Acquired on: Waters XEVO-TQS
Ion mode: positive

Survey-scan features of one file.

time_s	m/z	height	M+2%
1244	337.720	3.5e6	-
1244	304.627	3.5e6	-
1244	179.171	2.8e6	-
1247	165.153	4.0e6	-
1247	191.205	3.5e6	-
1247	152.992	3.5e6	-
1247	295.026	3.2e6	-
1247	239.019	2.8e6	-
1250	180.707	5.0e6	-
1250	338.232	4.2e6	-
1250	147.167	4.1e6	-
1250	127.196	3.5e6	-
1253	243.179	5.0e6	-
1253	338.104	4.4e6	-
1253	338.168	3.9e6	-
1253	313.077	3.8e6	-
1253	198.566	3.7e6	-
1253	165.025	3.6e6	-
1253	211.111	3.5e6	-
1253	169.890	3.3e6	-
1253	201.958	3.2e6	-
1256	164.129	5.6e6	-
1256	223.913	4.5e6	-
1256	165.089	4.3e6	-
1256	164.193	4.2e6	-
1256	313.013	4.0e6	-
1256	333.431	3.6e6	-
1256	184.100	3.5e6	-
1256	360.699	3.4e6	-
1256	228.010	3.2e6	-
1256	137.950	3.2e6	-
1256	201.894	3.1e6	-
1256	209.127	3.1e6	-
1259	190.949	4.3e6	-
1259	184.804	4.0e6	-
1259	117.915	3.9e6	-
1259	305.076	3.8e6	-
1259	211.047	3.8e6	-
1259	242.667	3.3e6	-
1259	137.886	3.3e6	-
1259	166.562	3.1e6	-
1263	154.016	5.1e6	-
1263	135.774	4.6e6	-
1263	201.830	4.3e6	-
1263	117.979	4.3e6	-
1263	227.049	4.2e6	-
1263	346.361	4.2e6	-
1263	333.495	3.5e6	-
1263	149.535	3.3e6	-
1263	199.270	3.2e6	-
1266	223.977	4.7e6	-
1266	304.563	4.1e6	-
1266	206.887	4.0e6	-
1266	125.916	3.8e6	-
1266	151.904	3.6e6	-
1266	207.079	3.5e6	-
1266	125.724	3.1e6	-
1266	119.836	3.0e6	-
1269	331.575	4.5e6	-
1269	305.140	4.4e6	-
1269	304.819	4.2e6	-
1269	225.065	4.2e6	-
1269	304.755	4.1e6	-
1269	151.712	3.4e6	-
1269	170.786	2.9e6	-
1272	206.759	3.5e6	-
1272	117.851	3.4e6	-
1275	163.041	5.1e6	-
1275	337.976	4.7e6	-
1275	163.233	4.2e6	-
1275	182.884	3.8e6	-
1275	224.105	3.0e6	-
1275	210.215	3.0e6	-
1275	212.007	2.8e6	-
1278	122.332	4.8e6	-
1278	363.707	4.6e6	-
1278	294.834	4.1e6	-
1278	226.985	3.6e6	-
1278	180.003	3.5e6	-
1278	167.266	3.4e6	-
1278	363.579	3.3e6	-
1278	171.234	3.1e6	-
1282	332.855	5.2e6	-
1282	304.883	4.1e6	-
1282	126.940	3.8e6	-
1282	226.409	3.6e6	-
1282	195.045	3.5e6	-
1282	210.151	3.4e6	-
1282	170.722	3.4e6	-
1282	256.045	3.4e6	-
1285	135.902	4.8e6	-
1285	135.710	4.1e6	-
1285	155.296	4.0e6	-
1285	163.169	4.0e6	-
1285	151.776	3.9e6	-
1285	179.107	3.8e6	-
1285	126.108	3.7e6	-
1285	183.972	3.2e6	-
1288	312.949	4.0e6	-
1288	171.042	3.8e6	-
1288	170.850	3.7e6	-
1291	167.202	4.8e6	-
1291	164.833	4.6e6	-
1291	191.141	4.1e6	-
1291	125.852	4.1e6	-
1291	224.873	4.0e6	-
1291	184.740	3.7e6	-
1291	185.252	3.6e6	-
1294	209.959	4.2e6	-
1294	276.080	3.5e6	-
1294	247.788	3.2e6	-
1297	312.436	4.8e6	-
1297	152.032	4.6e6	-
1297	142.046	4.1e6	-
1297	153.056	4.0e6	-
1297	279.984	3.7e6	-
1297	223.721	3.6e6	-
1297	280.112	3.5e6	-
1301	364.219	4.4e6	-
1301	170.978	4.3e6	-
1301	205.031	3.8e6	-
1301	153.760	3.7e6	-
1301	138.078	3.5e6	-
1301	183.908	3.4e6	-
1301	121.564	3.2e6	-
1301	137.822	3.2e6	-
1304	304.755	4.8e6	-
1304	224.105	4.4e6	-
1304	195.237	4.2e6	-
1307	201.766	4.3e6	-
1307	127.068	4.2e6	-
1307	209.127	4.0e6	-
1307	154.080	3.7e6	-
1307	280.048	3.5e6	-
1307	138.206	3.5e6	-
1307	163.489	3.4e6	-
1307	208.039	3.0e6	-
1307	167.586	3.0e6	-
1307	192.805	2.9e6	-
1310	154.592	5.9e6	-
1310	124.380	4.5e6	-
1310	280.176	4.1e6	-
1310	195.109	3.9e6	-
1310	223.849	3.8e6	-
1310	208.871	3.7e6	-
1310	142.110	3.7e6	-
1310	202.278	3.3e6	-
1310	126.748	3.3e6	-
1313	312.692	4.6e6	-
1313	201.830	4.6e6	-
1313	202.150	4.2e6	-
1313	152.992	4.1e6	-
1313	182.756	3.7e6	-
1313	183.780	3.6e6	-
1313	154.208	3.1e6	-
1316	211.175	4.5e6	-
1316	164.961	3.3e6	-
1316	151.840	3.2e6	-
1316	368.060	3.1e6	-
1320	182.308	4.4e6	-
1320	363.643	4.0e6	-
1320	363.579	3.8e6	-
1320	294.962	3.7e6	-
1320	178.915	3.6e6	-
1323	164.769	4.9e6	-
1323	276.144	4.8e6	-
1323	190.757	4.7e6	-
1323	162.657	4.3e6	-
1323	345.465	4.2e6	-
1323	117.915	3.9e6	-
1323	126.172	3.8e6	-
1323	153.120	3.6e6	-
1326	209.767	4.8e6	-
1326	152.800	4.0e6	-
1326	117.979	3.9e6	-
1326	148.511	3.8e6	-
1326	171.234	3.6e6	-
1326	251.949	3.0e6	-
1329	364.091	4.7e6	-
1329	312.821	3.8e6	-
1329	126.876	3.6e6	-
1329	295.026	3.6e6	-
1329	208.999	3.5e6	-
1329	193.061	3.4e6	-
1329	354.042	2.9e6	-
1332	338.168	5.0e6	-
1332	242.603	4.7e6	-
1332	162.785	4.7e6	-
1332	137.886	4.5e6	-
1332	147.167	4.4e6	-
1332	211.047	4.0e6	-
1332	312.756	3.9e6	-
1332	223.849	3.6e6	-
1332	154.016	3.6e6	-
1332	260.910	2.9e6	-
1335	252.077	4.1e6	-
1335	170.722	3.5e6	-
1338	171.170	5.3e6	-
1338	125.788	4.6e6	-
1338	294.834	4.5e6	-
